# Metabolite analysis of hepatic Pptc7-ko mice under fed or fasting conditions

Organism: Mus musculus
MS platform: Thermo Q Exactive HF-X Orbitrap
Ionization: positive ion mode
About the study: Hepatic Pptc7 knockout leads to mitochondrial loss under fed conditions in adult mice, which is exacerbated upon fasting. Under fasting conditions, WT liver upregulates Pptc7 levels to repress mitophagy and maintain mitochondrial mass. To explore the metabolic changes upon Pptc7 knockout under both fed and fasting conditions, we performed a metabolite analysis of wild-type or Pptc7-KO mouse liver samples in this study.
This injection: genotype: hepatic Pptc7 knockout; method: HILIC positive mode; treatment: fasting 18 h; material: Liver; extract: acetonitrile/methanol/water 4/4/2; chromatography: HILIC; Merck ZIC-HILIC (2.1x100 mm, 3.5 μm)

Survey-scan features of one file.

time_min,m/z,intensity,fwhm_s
21.96,767.438,3.5e5,22
21.96,156.042,3.1e5,22
21.97,708.511,1.5e6,22
21.97,460.269,8.3e5,22
21.97,256.300,5.8e5,16
21.97,758.569,5.6e5,15
21.97,433.004,2.7e5,17
21.97,782.568,2.3e5,12
21.98,140.068,8.6e5,17
21.98,473.265,2.7e5,19
22.01,268.998,2.8e6,19
22.01,271.973,3.7e5,26
22.02,376.259,1.8e6,16
22.02,393.286,1.2e6,16
22.05,104.107,1.9e6,36
22.05,284.972,1.2e6,19
22.05,726.462,8.5e5,68
22.05,218.943,4.1e5,17
22.05,703.413,4.1e5,48
22.05,366.975,3.5e5,17
22.06,202.969,1.2e6,21
22.06,453.167,1.1e6,61
22.06,136.940,6.2e5,22
22.06,377.263,4.0e5,16
22.06,300.946,3.2e5,17
22.06,279.093,2.8e5,69
22.07,136.048,9.5e5,21
22.08,701.409,2.6e6,57
22.08,287.947,2.7e5,21
22.13,702.413,1.2e6,44
22.13,666.463,6.1e5,62
22.13,540.535,3.4e5,46
22.16,120.966,9.2e5,28
22.16,727.466,4.7e5,63
22.16,414.215,4.7e5,65
22.16,152.022,2.4e5,65
22.18,189.970,4.4e5,66
22.20,205.944,3.7e5,60
22.21,398.241,1.3e6,65
22.21,169.986,3.9e5,34
22.22,79.990,1.9e6,54
22.25,212.095,3.1e5,56
22.26,216.066,3.9e5,38
22.28,289.257,4.5e5,56
22.29,126.022,1.3e6,42
22.30,118.087,1.5e6,66
22.31,207.124,3.4e5,58
22.31,128.107,3.0e5,42
22.33,288.253,2.6e6,57
22.34,132.102,3.1e5,56
22.42,139.131,2.7e5,58
22.44,776.512,1.0e6,47
22.44,687.442,8.1e5,69
22.45,147.076,4.8e5,51
22.48,194.085,4.1e5,72
22.48,158.096,2.4e5,51
22.52,122.097,5.2e5,55
22.55,138.128,2.3e6,59
22.56,116.071,3.2e5,67
22.57,166.098,4.9e5,13
22.60,224.892,3.7e5,53
22.61,143.082,3.6e5,73
22.62,104.071,2.8e5,57
22.63,437.193,2.5e6,39
22.63,432.238,1.6e6,34
22.63,119.086,6.6e5,5
22.63,446.254,3.3e5,34
22.63,281.138,3.1e5,3
22.70,86.097,1.3e6,63
22.70,90.092,5.3e5,38
22.70,90.056,3.5e5,56
22.71,104.107,1.2e6,29
22.71,74.097,1.1e6,56
22.73,798.508,8.5e5,47
22.73,777.515,5.0e5,45
22.74,482.405,3.2e5,65
22.74,272.258,2.9e5,57
22.76,338.342,2.5e5,55
22.76,570.458,2.4e5,64
22.77,799.511,5.2e5,47
22.77,694.496,5.0e5,47
22.77,270.243,4.6e5,48
22.77,750.523,3.8e5,48
22.77,526.431,3.0e5,64
22.77,195.123,2.4e5,65
22.78,721.507,1.7e6,65
22.78,230.140,3.6e5,56
22.78,438.379,3.2e5,66
22.78,723.511,2.4e5,39
22.86,192.944,1.5e6,42
22.86,181.028,7.1e5,42
22.86,463.851,2.9e5,18
22.87,199.999,7.8e5,16
22.87,165.051,5.8e5,19
22.88,164.967,3.4e5,53
22.89,277.922,1.0e6,21
22.89,146.980,9.4e5,45
22.89,722.509,9.2e5,67
22.89,208.918,9.0e5,57
22.89,233.971,5.1e5,19
22.89,447.877,3.4e5,16
22.89,309.870,3.3e5,55
22.90,139.915,1.4e6,52
22.90,293.896,8.2e5,58
22.90,362.899,7.4e5,18
22.90,199.001,3.9e5,28
22.90,770.413,2.5e5,42
22.90,695.499,2.4e5,51
22.97,144.982,2.0e6,45
22.99,123.941,2.0e6,57
22.99,190.020,3.2e5,58
23.01,112.087,1.3e6,6
23.01,115.087,9.9e5,3
23.01,76.040,7.1e5,13
23.01,165.113,6.5e5,53
23.01,111.092,5.7e5,124
23.01,87.056,4.2e5,19
23.01,128.082,3.4e5,4
23.02,74.061,1.6e6,14
23.02,97.053,4.5e5,5
23.03,109.076,1.3e6,7
23.03,71.061,1.2e6,4
23.03,152.082,1.1e6,6
23.03,200.093,1.1e6,9
23.03,72.045,1.1e6,9
23.03,175.098,1.1e6,9
23.03,197.103,8.9e5,5
23.03,141.066,6.0e5,6
23.03,139.098,6.0e5,9
23.03,127.087,6.0e5,9
23.03,112.051,5.9e5,3
23.03,177.113,4.6e5,7
23.03,178.085,3.5e5,7
23.03,239.114,3.5e5,7
23.03,167.101,2.6e5,5
23.04,112.063,3.0e6,6
23.04,153.090,2.8e6,5
23.04,96.056,2.3e6,7
23.04,111.079,2.3e6,10
23.04,243.135,8.6e5,13
23.04,194.116,6.7e5,4
23.04,154.097,6.4e5,13
23.04,220.119,5.9e5,9
23.04,262.130,4.4e5,10
23.04,193.108,3.2e5,22
23.04,188.093,3.1e5,10
23.05,137.082,2.4e6,15
23.05,148.087,2.1e6,9
23.05,160.074,7.2e5,9
23.05,133.063,6.5e5,4
23.05,147.066,3.5e5,9
23.05,177.077,2.9e5,10
23.05,97.072,2.5e5,4
23.06,166.097,1.9e6,8
23.06,159.067,5.6e5,11
23.06,191.093,4.7e5,9
23.06,196.119,3.8e5,10
23.06,124.063,3.7e5,9
23.07,82.053,1.6e6,2
23.07,80.050,7.2e5,11
23.07,79.042,5.2e5,10
23.07,114.092,3.6e5,19
23.08,84.056,2.9e6,11
23.08,125.082,1.9e6,10
23.08,105.045,1.6e6,9
23.08,144.066,1.4e6,15
23.08,189.113,1.0e6,10
23.08,126.066,8.0e5,19
23.08,165.090,3.3e5,8
23.08,188.106,2.3e5,9
23.09,121.064,2.6e6,13
23.09,97.077,1.7e6,9
23.09,138.066,1.4e6,27
23.09,173.082,3.3e5,9
23.10,71.061,8.7e5,5
23.10,98.135,6.1e5,7
23.10,268.104,4.9e5,14
23.10,98.008,4.4e5,8
23.11,112.051,1.6e6,5
23.11,124.176,1.1e6,8
23.11,129.066,1.0e6,22
23.11,279.159,7.7e5,35
23.11,183.088,3.6e5,13
23.12,174.090,1.5e6,13
23.12,133.063,9.5e5,11
23.12,82.042,6.7e5,8
23.12,126.094,4.2e5,4
23.12,166.061,2.7e5,13
23.14,99.080,4.9e5,2
23.15,97.064,2.0e6,20
23.15,138.103,1.4e6,19
23.15,123.997,1.1e6,8
23.15,190.109,8.5e5,21
23.15,166.085,2.5e5,11
23.16,108.069,2.1e6,24
23.16,69.045,4.6e5,14
23.16,102.055,4.3e5,14
23.16,139.050,2.4e5,12
23.17,100.064,2.2e6,12
23.17,112.051,2.0e6,11
23.17,124.159,2.3e5,5
23.20,124.051,2.7e6,8
23.20,92.037,1.3e6,8
23.21,130.050,1.9e6,63
23.21,147.079,1.7e6,14
23.21,152.106,3.5e5,16
23.22,111.067,6.8e5,17
23.23,109.064,3.5e5,28
23.23,113.035,3.1e5,16
23.24,180.096,8.6e5,28
23.24,164.082,2.4e5,14
23.26,123.750,8.2e5,7
23.27,99.080,2.0e6,4
23.28,100.064,2.5e6,13
23.28,72.069,1.3e6,6
23.28,123.999,9.6e5,11
23.28,181.108,8.6e5,20
23.28,124.426,8.1e5,7
23.28,124.014,6.1e5,4
23.28,123.414,3.3e5,6
23.28,80.998,2.6e5,3
23.29,147.079,1.2e6,6
23.29,151.098,8.7e5,19
23.29,123.748,6.9e5,3
23.29,391.284,4.6e5,45
23.29,176.093,3.0e5,11
23.30,156.077,2.5e6,17
23.30,165.077,2.0e6,14
23.30,126.094,1.1e6,12
23.30,162.090,8.5e5,28
23.30,140.077,6.4e5,20
23.30,141.085,6.0e5,27
23.30,150.102,5.2e5,8
23.30,123.007,3.1e5,3
23.30,164.095,2.7e5,9
23.31,83.050,6.4e5,9
23.31,221.103,4.3e5,11
23.31,164.118,2.7e5,25
23.34,169.072,6.4e5,30
23.34,150.098,5.5e5,16
23.34,68.037,2.9e5,8
23.34,255.232,2.6e5,20
23.35,152.045,4.4e5,20
23.35,100.059,2.7e5,18
23.36,83.025,5.3e5,18
23.38,123.168,2.3e6,4
23.38,122.990,2.1e6,4
23.38,82.101,8.1e5,4
23.38,82.005,6.7e5,6
23.38,124.795,3.3e5,10
23.38,123.385,3.3e5,17
23.38,130.086,2.3e5,4
23.39,123.997,3.1e6,4
23.42,175.098,6.5e5,7
23.42,152.082,2.9e5,5
23.42,111.092,2.7e5,4
23.42,188.093,2.4e5,6
23.43,136.050,2.3e5,7
23.44,83.050,8.1e5,29
23.44,160.074,6.3e5,4
23.44,123.104,3.2e5,14
23.44,241.216,2.5e5,24
23.45,123.056,8.6e5,7
23.45,256.263,3.9e5,45
23.46,178.109,2.1e6,45
23.46,100.040,1.8e6,28
23.46,84.056,1.3e6,15
23.46,150.079,4.4e5,5
23.46,207.124,2.7e5,7
23.46,141.091,2.5e5,11
23.49,126.094,8.6e5,12
23.51,82.049,1.1e6,4
23.52,122.745,4.8e5,6
23.52,123.007,2.9e5,5
23.54,71.050,3.2e5,35
23.55,83.061,2.6e6,25
23.55,123.168,1.4e6,7
23.55,82.101,5.0e5,3
23.58,97.077,1.2e6,4
23.58,106.040,6.8e5,9
23.58,148.074,2.8e5,22
23.58,111.092,2.6e5,15
23.62,123.151,2.9e5,19
23.63,123.056,8.0e5,20
23.63,82.006,2.4e5,8
23.65,147.079,8.7e5,11
23.67,99.056,2.4e6,3
23.67,124.426,7.3e5,6
23.67,123.749,7.1e5,5
23.67,123.414,6.6e5,4
23.67,122.746,6.3e5,6
23.67,126.094,6.0e5,4
23.67,124.015,3.8e5,8
23.67,123.008,3.8e5,9
23.67,93.070,2.8e5,37
23.68,124.062,2.6e5,4
23.69,84.056,1.3e6,37
23.71,108.057,4.5e5,2
23.74,123.168,1.4e6,4
23.74,123.996,8.6e5,3
23.74,122.990,8.0e5,4
23.74,126.094,5.6e5,4
23.76,122.992,6.4e5,8
23.84,98.048,2.7e6,5
23.84,122.746,7.7e5,2
23.84,123.414,7.5e5,2
23.84,123.749,7.1e5,4
23.84,124.062,3.1e5,28
23.85,83.050,7.8e5,3
23.85,82.041,2.4e5,4
23.86,83.061,2.0e6,11
23.86,100.040,1.5e6,4
23.86,122.071,9.6e5,5
23.86,97.077,9.4e5,2
23.86,96.069,6.7e5,7
23.86,148.074,2.5e5,13
23.86,136.076,2.3e5,29
23.87,80.038,7.9e5,27
23.88,99.056,3.0e6,14
23.88,123.750,6.2e5,7
23.90,100.040,1.8e6,4
23.93,125.084,3.0e6,7
23.93,126.094,5.2e5,8
23.97,124.015,3.3e5,10
23.97,123.150,2.8e5,4
24.01,122.059,2.9e5,16
24.01,135.117,2.5e5,13
24.02,123.168,1.8e6,2
24.02,124.177,1.4e6,2
24.02,122.990,1.1e6,3
24.02,83.050,8.2e5,13
24.02,122.992,7.2e5,6
24.02,82.101,6.0e5,4
24.02,162.080,5.1e5,21
24.03,79.030,2.4e6,14
24.03,93.045,2.1e6,53
24.03,92.037,1.7e6,21
24.03,97.077,1.5e6,4
24.03,175.098,7.2e5,4
24.03,160.074,6.8e5,8
24.03,95.024,6.3e5,33
24.03,109.076,4.8e5,8
24.03,69.045,4.0e5,4
24.04,100.040,1.9e6,17
24.04,95.061,1.7e6,4
24.04,122.071,1.1e6,4
24.04,96.069,9.6e5,3
24.04,123.056,6.1e5,3
24.04,106.040,5.8e5,9
24.04,173.082,2.9e5,14
24.07,98.048,3.0e6,8
24.09,123.056,7.1e5,5
24.10,83.061,1.4e6,5
24.11,99.056,3.0e6,20
24.11,123.168,1.2e6,4
24.11,124.177,9.8e5,4
24.11,82.101,4.4e5,4
24.18,98.048,2.5e6,3
24.18,122.990,1.2e6,11
24.18,123.997,9.9e5,12
24.19,84.056,1.1e6,23
24.21,124.113,3.2e5,47
24.22,122.746,5.5e5,7
24.24,83.061,1.4e6,8
24.24,82.005,4.9e5,3
24.26,123.056,5.7e5,14
24.27,73.065,4.0e5,31
24.30,98.048,2.8e6,7
24.31,82.005,3.8e5,4
24.32,83.050,8.8e5,27
24.33,83.061,1.9e6,9
24.34,68.050,2.2e6,11
24.37,122.990,1.5e6,8
24.37,123.997,1.2e6,2
24.37,123.169,6.2e5,6
24.37,124.178,5.6e5,5
24.37,82.005,4.3e5,11
24.37,123.105,3.5e5,36
24.39,122.992,5.8e5,12
24.41,123.056,5.7e5,9
24.44,123.168,1.1e6,15
24.44,113.071,3.5e5,20
24.45,123.117,3.9e5,73
24.46,123.998,9.0e5,6
24.48,123.008,3.5e5,9
24.49,83.061,1.8e6,6
24.49,97.077,6.7e5,5
24.49,96.069,6.7e5,9
24.49,124.015,3.3e5,8
24.49,123.150,2.8e5,15
24.49,148.074,2.5e5,17
24.51,99.056,2.6e6,11
24.52,148.087,9.6e5,5
24.52,147.066,2.7e5,9
24.55,84.057,7.8e5,5
24.61,122.990,1.2e6,5
24.61,123.997,1.0e6,6
24.61,123.055,4.9e5,12
24.61,82.005,4.1e5,5
24.63,124.176,1.1e6,2
